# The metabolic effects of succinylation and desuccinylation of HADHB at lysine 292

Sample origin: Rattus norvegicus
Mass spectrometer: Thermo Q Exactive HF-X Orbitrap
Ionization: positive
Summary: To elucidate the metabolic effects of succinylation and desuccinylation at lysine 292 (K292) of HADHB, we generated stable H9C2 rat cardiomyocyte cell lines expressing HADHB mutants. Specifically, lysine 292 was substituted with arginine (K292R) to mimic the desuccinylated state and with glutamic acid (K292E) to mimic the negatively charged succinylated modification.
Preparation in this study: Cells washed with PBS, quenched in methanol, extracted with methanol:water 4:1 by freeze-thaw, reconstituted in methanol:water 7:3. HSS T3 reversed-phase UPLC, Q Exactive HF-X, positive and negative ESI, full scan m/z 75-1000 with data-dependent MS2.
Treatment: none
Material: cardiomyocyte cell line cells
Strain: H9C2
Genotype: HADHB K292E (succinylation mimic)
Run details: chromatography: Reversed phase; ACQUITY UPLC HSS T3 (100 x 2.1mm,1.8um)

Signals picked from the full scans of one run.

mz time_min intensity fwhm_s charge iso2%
231.6390 2.69 8.2e5 6 - -
261.6408 2.69 7.5e5 4 - -
182.0321 2.69 7.4e5 26 - -
284.8294 2.69 4.4e5 4 - -
333.6684 2.70 2.3e6 5 2 -
568.3229 2.70 9.6e5 3 - -
279.4949 2.70 5.8e5 3 - -
171.0764 2.70 4.7e5 14 - -
211.1327 2.70 4.6e5 9 - -
221.1225 2.71 3.7e6 5 - -
148.1062 2.71 1.8e6 4 - -
343.2179 2.71 8.6e5 5 - -
161.0808 2.71 4.3e5 8 - -
183.1376 2.71 4.1e5 6 - -
213.1852 2.71 4.0e5 5 - -
469.7427 2.73 2.7e6 4 2 -
469.9904 2.73 2.7e6 4 - -
375.9945 2.73 1.7e6 5 - -
376.1944 2.73 1.3e6 4 - -
132.5314 2.73 8.4e5 27 - -
220.1181 2.73 8.2e5 15 - -
151.0753 2.73 6.2e5 20 - -
107.0494 2.73 5.8e5 7 - -
144.1019 2.73 4.9e5 5 - -
89.5073 2.74 6.9e6 175 - -
773.3274 2.74 1.6e6 5 - -
213.9827 2.74 1.2e6 73 - -
127.0870 2.74 8.3e5 25 - -
325.6697 2.74 7.5e5 3 - -
208.9910 2.74 7.0e5 97 - -
227.1445 2.74 5.8e5 5 - -
128.1073 2.74 5.6e5 26 - -
424.1187 2.74 5.5e5 5 - -
623.3177 2.75 1.3e6 12 - -
158.0966 2.75 1.1e6 22 - -
174.1129 2.75 7.9e5 10 - -
712.2155 2.76 1.0e6 10 - -
712.0726 2.76 9.1e5 4 - -
311.5158 2.76 6.5e5 5 - -
129.1025 2.78 7.1e6 7 - -
623.1900 2.78 1.2e6 8 - -
623.4404 2.78 9.8e5 11 - -
301.0190 2.78 8.3e5 15 - -
172.1697 2.78 6.7e5 34 - -
456.6447 2.78 6.4e5 5 - -
327.1776 2.78 5.1e5 3 - -
102.5326 2.78 4.5e5 9 - -
341.6069 2.79 2.9e6 11 - -
156.1019 2.79 1.8e6 7 - -
623.5659 2.79 1.5e6 8 - -
457.0470 2.79 6.2e5 3 - -
239.1491 2.79 5.0e5 3 - -
431.7099 2.80 3.9e6 5 2 -
341.4055 2.80 2.5e6 12 - -
619.4383 2.80 2.0e6 9 - -
341.8071 2.80 1.7e6 12 - -
426.5051 2.80 1.3e6 8 2 -
552.9511 2.80 1.3e6 20 - -
641.5732 2.80 8.6e5 9 - -
686.2006 2.80 7.1e5 6 - -
109.0453 2.80 5.0e5 5 - -
170.0814 2.80 4.6e5 19 - -
552.7313 2.81 4.3e6 4 - -
327.2015 2.81 3.9e6 5 - -
552.8425 2.81 2.3e6 11 - -
275.1421 2.81 2.2e6 6 - -
993.5020 2.81 1.8e6 7 - -
349.1829 2.81 1.7e6 5 - -
993.9025 2.81 1.3e6 7 - -
456.8451 2.81 8.9e5 5 - -
120.0256 2.81 5.0e5 5 - -
622.0715 2.83 3.9e6 13 - -
320.7232 2.83 3.7e6 6 2 -
993.7027 2.83 1.8e6 10 - -
615.8185 2.83 1.5e6 14 - -
615.6922 2.83 1.5e6 5 - -
426.7562 2.83 1.5e6 8 - -
694.7902 2.83 1.4e6 11 - -
993.2981 2.83 1.1e6 10 - -
365.1564 2.83 8.4e5 5 - -
403.3609 2.83 8.4e5 17 - -
307.1435 2.83 7.8e5 5 - -
290.4869 2.83 6.9e5 3 - -
612.5639 2.83 6.9e5 5 - -
234.1337 2.83 5.8e5 36 - -
162.0761 2.83 4.7e5 16 - -
828.7599 2.84 3.2e6 10 - -
83.0635 2.84 1.3e6 7 - -
248.1811 2.84 1.2e6 4 - -
512.9631 2.84 1.1e6 4 3 -
78.8642 2.84 9.2e5 12 - -
78.9120 2.84 7.6e5 12 - -
138.4954 2.84 6.7e5 56 - -
78.9279 2.84 6.4e5 6 - -
197.0789 2.84 6.0e5 4 - -
827.9187 2.85 7.3e6 12 3 -
552.1751 2.85 3.1e6 10 - -
302.4730 2.85 2.4e6 4 3 -
619.3196 2.85 2.1e6 10 - -
615.5696 2.85 1.2e6 8 - -
